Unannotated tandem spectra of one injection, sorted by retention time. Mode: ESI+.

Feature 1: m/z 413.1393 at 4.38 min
STRONG | 142.9400 / 254.2033 / 413.1448
WEAK | 139.0742 / 147.0799 / 169.0108 / 218.1545 / 261.1135 / 287.0948 / 297.1443 / 341.2487 / 346.1183 / 411.2048 / 411.2278

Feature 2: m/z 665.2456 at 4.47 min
STRONG | 188.0695 / 200.1039 / 233.0906 / 287.1394 / 315.1296 / 316.0969 / 316.1350 / 333.1085 / 334.1138 / 511.1917
WEAK | 104.1085 / 135.1163 / 159.1083 / 269.1004

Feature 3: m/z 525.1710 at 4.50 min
STRONG | 241.0845 / 285.0711
WEAK | 119.0881 / 149.0233 / 181.0876 / 182.0915 / 194.1586 / 223.0984 / 226.0170 / 242.0895 / 273.0334 / 285.0395 / 286.0786 / 507.1482

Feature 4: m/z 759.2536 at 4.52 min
STRONG | 235.0648 / 253.0743 / 271.0854 / 315.0742 / 519.1573 / 520.1571 / 537.1661
WEAK | 241.0807 / 254.0765 / 285.0717 / 297.0635 / 431.1740 / 475.1649 / 538.1711

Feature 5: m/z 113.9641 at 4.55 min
STRONG | 113.9653
WEAK | 95.0252

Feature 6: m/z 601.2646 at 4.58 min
STRONG | 104.1058 / 184.0736 / 299.1427 / 301.1501 / 564.3132 / 565.3138
WEAK | 175.0322 / 300.1492 / 301.2080 / 303.1421 / 361.1076 / 406.1882 / 415.2537 / 582.3098

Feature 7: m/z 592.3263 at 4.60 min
STRONG | 104.1069 / 184.0740 / 590.3062 / 592.3319
WEAK | 161.1353 / 163.0163 / 192.9575 / 197.0392 / 356.1259 / 368.0758 / 475.1803 / 531.5014 / 574.3193 / 581.2527

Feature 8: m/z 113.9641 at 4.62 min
STRONG | 113.9639
WEAK | 80.8948 / 90.9299 / 90.9459 / 96.0465

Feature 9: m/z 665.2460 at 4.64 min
STRONG | 152.0724 / 205.1017 / 315.1339 / 333.1072 / 425.1437 / 443.1542 / 461.1570 / 511.1781 / 529.2067
WEAK | 194.0855 / 315.0997 / 530.2003 / 562.1285 / 622.0258

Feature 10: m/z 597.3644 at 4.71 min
STRONG | 184.0735
WEAK | 253.1955 / 343.2671 / 349.2961 / 367.3041 / 386.3176 / 411.2188 / 435.1431 / 469.1916 / 535.0351 / 561.3487 / 564.3009 / 582.3463 / 594.3372

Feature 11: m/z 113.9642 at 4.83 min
STRONG | 113.9641
WEAK | 90.9422 / 96.0691 / 108.9477

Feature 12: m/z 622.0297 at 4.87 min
STRONG | 622.0297
WEAK | 158.0815 / 201.1684 / 227.9295 / 245.9401 / 247.9329 / 267.9395 / 290.9354 / 321.2575 / 339.2714 / 414.3065 / 432.3133 / 450.3302 / 540.0016

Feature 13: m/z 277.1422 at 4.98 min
STRONG | 277.1430
WEAK | 99.9859 / 125.0602 / 141.0018 / 144.9575 / 146.0576 / 161.0660 / 175.0404 / 181.9554 / 184.0703 / 231.1461 / 236.1004 / 255.0723 / 258.0580

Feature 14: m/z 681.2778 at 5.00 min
STRONG | 299.1385 / 300.1402 / 429.1711
WEAK | 110.0745 / 129.1004 / 150.0621 / 212.0994 / 237.1301 / 253.1334 / 424.4253 / 426.1841 / 426.2283 / 619.2262 / 650.2580

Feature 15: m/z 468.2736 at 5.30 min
STRONG | 296.2533 / 468.2756
WEAK | 185.1171 / 238.9680 / 245.0806 / 268.0540 / 314.2660 / 327.2572 / 371.2722 / 376.0044 / 379.0600 / 407.2449 / 408.2244 / 450.2596

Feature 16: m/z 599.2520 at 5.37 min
STRONG | 297.1234 / 464.1823 / 599.2528
WEAK | 104.1100 / 155.1054 / 184.0762 / 185.0831 / 196.1006 / 313.1190 / 539.2567 / 578.2506 / 581.2479 / 582.2313 / 584.3481

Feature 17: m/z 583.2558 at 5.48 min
STRONG | 104.1072 / 184.0760 / 297.1243 / 566.3276 / 583.2607
WEAK | 253.1210 / 269.1310 / 330.1621 / 353.1964 / 360.1024 / 391.1629 / 523.2469 / 561.1050 / 567.3245

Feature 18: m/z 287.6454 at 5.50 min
STRONG | 93.0684 / 112.9925 / 149.1072 / 162.9444 / 180.9666 / 181.9634 / 184.0757 / 192.9693 / 237.9822 / 240.1000 / 241.0348 / 261.1254 / 262.9847 / 279.1457

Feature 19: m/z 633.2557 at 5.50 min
STRONG | 229.0959 / 299.1385 / 633.2524
WEAK | 89.0584 / 170.0991 / 212.0902 / 255.1118 / 298.9233 / 333.1517 / 429.1715 / 438.1341 / 461.2701 / 628.7880 / 629.2924

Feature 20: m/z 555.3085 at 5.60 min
STRONG | 104.1080 / 184.0737 / 542.3273
WEAK | 86.0988 / 115.0582 / 146.9799 / 166.0576 / 185.0738 / 381.2930 / 493.3033 / 499.2425 / 500.2647 / 524.3068 / 543.3322

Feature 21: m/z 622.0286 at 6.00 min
STRONG | 622.0286
WEAK | 216.0324 / 225.9289 / 227.9292 / 250.9117 / 269.9369 / 310.9289 / 331.9532 / 352.9459 / 393.9736 / 475.9962 / 478.0067 / 540.0035 / 558.0160

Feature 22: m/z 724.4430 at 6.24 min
STRONG | 129.1042 / 437.1937 / 438.1949
WEAK | 136.0795 / 160.0761 / 171.0686 / 348.2097 / 411.1482 / 570.3016 / 654.4948 / 687.2552 / 692.8906 / 701.0085 / 705.2762

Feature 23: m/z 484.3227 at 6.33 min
STRONG | 440.3306 / 484.3244
WEAK | 129.0483 / 135.0837 / 185.0995 / 278.9931 / 351.7310 / 363.2436 / 381.2548 / 440.2251 / 441.3343 / 442.3394 / 443.3290 / 481.2589

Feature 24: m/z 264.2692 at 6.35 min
STRONG | 264.2718
WEAK | 79.0532 / 82.0651 / 83.0212 / 83.0855 / 125.1337 / 135.9358 / 162.0582 / 167.1317 / 205.1213 / 220.0665 / 240.0905 / 243.0939 / 262.2455

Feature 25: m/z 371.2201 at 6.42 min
STRONG | 371.2172
WEAK | 120.9399 / 135.1178 / 141.0257 / 170.9881 / 184.0691 / 185.0959 / 264.2773 / 272.1092 / 297.1185 / 314.1753 / 354.2517 / 369.1982 / 369.3521

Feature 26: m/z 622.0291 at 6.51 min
STRONG | 622.0301
WEAK | 205.9333 / 227.9247 / 244.9259 / 254.9242 / 268.9882 / 269.9350 / 289.9998 / 290.9250 / 413.9659 / 455.9855 / 477.9903 / 539.9979 / 564.3107

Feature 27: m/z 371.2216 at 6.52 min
STRONG | 355.2581 / 371.2264
WEAK | 125.0989 / 135.1164 / 173.1386 / 202.1697 / 203.9678 / 249.1875 / 252.9311 / 259.2086 / 269.2316 / 323.1931 / 337.2588 / 356.2645

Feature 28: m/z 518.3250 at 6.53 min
STRONG | 146.9814 / 184.0739 / 516.3026 / 518.3202
WEAK | 86.0957 / 104.1100 / 111.1159 / 185.0792 / 311.2599 / 415.9454 / 457.2385 / 458.2457 / 498.4938 / 515.8815

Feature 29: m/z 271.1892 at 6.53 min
STRONG | 271.1902
WEAK | 82.0152 / 116.9361 / 117.0887 / 135.1112 / 138.0675 / 153.0935 / 154.9408 / 191.0264 / 193.9386 / 210.9102 / 211.9085 / 234.1981 / 258.1117

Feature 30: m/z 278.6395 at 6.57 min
STRONG | 80.9495 / 86.0980 / 104.1097 / 112.9914 / 131.0000 / 162.9484 / 184.0754 / 198.9731 / 240.1035 / 258.1073
WEAK | 85.0298 / 95.0876 / 178.1289 / 181.0200

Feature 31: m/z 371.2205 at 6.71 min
STRONG | 371.2239
WEAK | 84.0438 / 85.0652 / 155.0907 / 192.1300 / 200.0276 / 219.0210 / 236.2423 / 280.1126 / 280.1649 / 335.1570 / 354.3239 / 356.2893 / 369.2093

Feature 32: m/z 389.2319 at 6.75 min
STRONG | 387.2186 / 389.2343
WEAK | 79.0221 / 80.9488 / 137.0975 / 277.1159 / 295.9522 / 322.6533 / 331.1981 / 349.1606 / 353.1794 / 355.1910 / 366.9047 / 387.2793

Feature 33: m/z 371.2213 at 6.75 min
STRONG | 85.0299 / 157.1008 / 369.2124
WEAK | 119.0829 / 155.1126 / 158.9962 / 189.1648 / 195.1336 / 227.1380 / 228.2055 / 243.0019 / 249.1017 / 270.0108 / 369.2552

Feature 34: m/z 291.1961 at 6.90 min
STRONG | 184.0760 / 249.1870 / 291.1971
WEAK | 86.0945 / 104.1075 / 124.9981 / 161.0965 / 162.9463 / 181.0270 / 198.9682 / 203.1112 / 233.1599 / 240.0991 / 250.1894

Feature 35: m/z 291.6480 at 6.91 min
STRONG | 104.1043 / 124.9999 / 162.9464 / 180.9571 / 184.0749 / 233.1528 / 240.1012 / 249.1854
WEAK | 86.0976 / 112.9914 / 181.0255 / 198.9677 / 216.9806 / 234.1581

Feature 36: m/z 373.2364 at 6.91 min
STRONG | 373.2347
WEAK | 86.0969 / 120.0155 / 133.0942 / 135.1201 / 145.1028 / 163.0736 / 205.0798 / 254.7955 / 285.0043 / 292.1431 / 336.2704 / 371.2186 / 371.3318

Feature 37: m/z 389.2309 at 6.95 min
STRONG | 389.2325
WEAK | 122.1071 / 133.1118 / 135.0802 / 155.0825 / 172.1209 / 173.0988 / 184.0748 / 199.1208 / 215.0835 / 242.0148 / 343.1937 / 347.2044 / 351.3072

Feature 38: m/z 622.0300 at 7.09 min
STRONG | 622.0291
WEAK | 104.1091 / 232.9261 / 245.9365 / 331.9577 / 351.9558 / 363.2915 / 364.2908 / 393.9820 / 413.9775 / 475.9966 / 477.9958 / 540.0041 / 558.0181

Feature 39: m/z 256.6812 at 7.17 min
STRONG | 127.0322 / 171.0249 / 248.1780
WEAK | 83.0866 / 116.0532 / 153.0109 / 165.1629 / 186.1058 / 195.0759 / 230.0967 / 231.0994 / 233.0479 / 233.0959 / 247.8440

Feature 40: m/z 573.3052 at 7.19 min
STRONG | 184.0734 / 313.2738
WEAK | 83.0845 / 104.1088 / 124.9999 / 155.0117 / 239.2364 / 314.2776 / 335.0719 / 518.3362 / 537.2846 / 555.2941 / 570.3576 / 571.3420

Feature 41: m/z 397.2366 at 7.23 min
STRONG | 397.2360
WEAK | 112.9924 / 117.0744 / 184.0762 / 198.0088 / 255.1299 / 265.2177 / 296.2870 / 323.1279 / 333.2839 / 379.2227 / 379.7754 / 381.2997 / 395.2194

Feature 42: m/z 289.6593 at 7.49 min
STRONG | 81.0717 / 104.1047 / 136.9286 / 210.9686 / 223.9984 / 237.9924 / 240.0986 / 252.9615 / 256.0027 / 278.1541
WEAK | 196.9319 / 272.1459 / 280.1403 / 283.9907

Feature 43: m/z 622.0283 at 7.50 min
STRONG | 622.0317
WEAK | 168.9716 / 184.0760 / 229.9257 / 247.9307 / 283.0281 / 290.2576 / 329.9648 / 339.2856 / 351.9722 / 477.9877 / 509.2560 / 539.9990 / 542.3340

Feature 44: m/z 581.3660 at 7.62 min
STRONG | 581.3650
WEAK | 86.0974 / 127.0764 / 182.0886 / 260.0999 / 297.1263 / 333.1861 / 349.0072 / 402.9296 / 403.1701 / 450.7351 / 509.2628 / 511.9561 / 516.2425

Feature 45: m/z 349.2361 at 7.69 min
STRONG | 349.2379
WEAK | 127.1101 / 145.0966 / 149.1419 / 189.0906 / 189.1624 / 203.1085 / 217.1616 / 221.1543 / 241.1906 / 273.1313 / 280.0882 / 307.0897 / 329.2777

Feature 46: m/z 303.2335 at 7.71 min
STRONG | 133.1053 / 184.0772 / 303.2313
WEAK | 93.0675 / 111.1213 / 123.1178 / 135.1219 / 141.0202 / 154.9405 / 180.9608 / 199.0694 / 211.1474 / 254.0051 / 281.1582

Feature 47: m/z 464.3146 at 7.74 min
STRONG | 292.2988 / 464.3104
WEAK | 81.0718 / 109.1038 / 155.0126 / 173.0205 / 237.1466 / 294.3123 / 310.3139 / 311.3122 / 381.3158 / 384.3445 / 446.3052 / 462.3605

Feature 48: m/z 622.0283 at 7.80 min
STRONG | 622.0279
WEAK | 104.1083 / 184.0741 / 243.9411 / 245.9372 / 288.9306 / 289.9403 / 349.2320 / 393.9735 / 452.7592 / 477.9830 / 540.0053 / 541.9969 / 558.0231

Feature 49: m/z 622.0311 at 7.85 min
STRONG | 622.0292
WEAK | 184.0721 / 227.9239 / 257.1451 / 287.9453 / 289.9467 / 301.1382 / 311.9542 / 331.9594 / 393.9635 / 413.9785 / 540.0103 / 558.0204 / 619.2626

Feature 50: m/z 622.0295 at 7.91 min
STRONG | 622.0292
WEAK | 184.0740 / 204.9726 / 245.9402 / 274.9261 / 331.9283 / 353.9510 / 413.9799 / 455.9850 / 477.9904 / 540.0036 / 602.0120 / 620.3151 / 620.4354

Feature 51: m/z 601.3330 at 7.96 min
STRONG | 184.0735 / 341.3056 / 598.3857
WEAK | 83.0832 / 86.0988 / 95.0834 / 97.1005 / 125.0014 / 185.0845 / 284.0103 / 342.3044 / 539.8868 / 598.2887 / 599.3896

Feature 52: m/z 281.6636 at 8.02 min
STRONG | 184.0728 / 240.1025
WEAK | 86.0961 / 111.1133 / 117.0784 / 125.0001 / 130.0291 / 135.1159 / 149.1367 / 166.0653 / 171.0322 / 180.9605 / 181.0280 / 223.1422

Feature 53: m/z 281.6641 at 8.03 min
STRONG | 184.0722 / 240.1015
WEAK | 86.0961 / 124.9999 / 130.0309 / 135.1135 / 136.9290 / 155.1066 / 181.0271 / 198.9649 / 227.2052 / 230.9803 / 259.1620 / 280.1391

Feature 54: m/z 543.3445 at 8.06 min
STRONG | 146.9819 / 341.3084 / 487.2861
WEAK | 86.0969 / 104.1094 / 162.9455 / 184.0697 / 236.2439 / 240.1003 / 241.1047 / 297.0931 / 342.3123 / 488.2974 / 543.3455

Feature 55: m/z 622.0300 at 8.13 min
STRONG | 283.0204 / 622.0356
WEAK | 176.9956 / 184.0778 / 195.0048 / 203.0630 / 265.0109 / 287.9509 / 341.3067 / 393.9723 / 429.3365 / 443.2608 / 461.2648 / 540.0015

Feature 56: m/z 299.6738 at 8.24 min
STRONG | 99.0441 / 110.1014 / 112.9903 / 133.0959 / 153.1355 / 167.0448 / 184.0696 / 209.0841 / 253.1781 / 254.2554 / 255.1126 / 291.1701 / 294.7094 / 299.6721

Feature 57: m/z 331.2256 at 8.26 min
STRONG | 331.2261
WEAK | 77.0054 / 125.0004 / 157.1326 / 184.0760 / 236.2312 / 254.9953 / 258.0200 / 269.9998 / 291.1753 / 309.1553 / 314.0127 / 314.0314 / 320.1393

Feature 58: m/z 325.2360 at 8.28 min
STRONG | 293.2139 / 325.2340
WEAK | 93.0673 / 95.0872 / 122.0778 / 147.1172 / 173.1344 / 179.1098 / 185.0803 / 204.7952 / 280.1730 / 294.1828 / 294.2137 / 299.6823

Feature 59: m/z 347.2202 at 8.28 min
STRONG | 347.2238
WEAK | 95.0854 / 130.0746 / 166.9107 / 201.1685 / 201.9289 / 205.1007 / 221.0704 / 247.0944 / 291.1760 / 310.9384 / 329.3301 / 332.2721 / 345.2398

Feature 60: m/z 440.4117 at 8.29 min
STRONG | 405.3411 / 440.4108
WEAK | 165.1567 / 184.0735 / 259.1703 / 283.2649 / 285.2479 / 335.2562 / 340.3059 / 340.3321 / 371.2629 / 375.1447 / 387.3309 / 420.3250

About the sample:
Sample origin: Homo sapiens
Mass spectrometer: maXis 4G
Preparation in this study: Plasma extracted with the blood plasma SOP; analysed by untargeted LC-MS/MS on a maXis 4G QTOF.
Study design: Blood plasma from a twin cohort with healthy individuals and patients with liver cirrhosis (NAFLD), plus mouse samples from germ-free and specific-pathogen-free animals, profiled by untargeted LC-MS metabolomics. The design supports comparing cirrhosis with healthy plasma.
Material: blood plasma
Clinical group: healthy
Data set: Nobel twin study blood plasma
Keywords: blood, serum, twins, NAFLD, Cirrhosis
Repository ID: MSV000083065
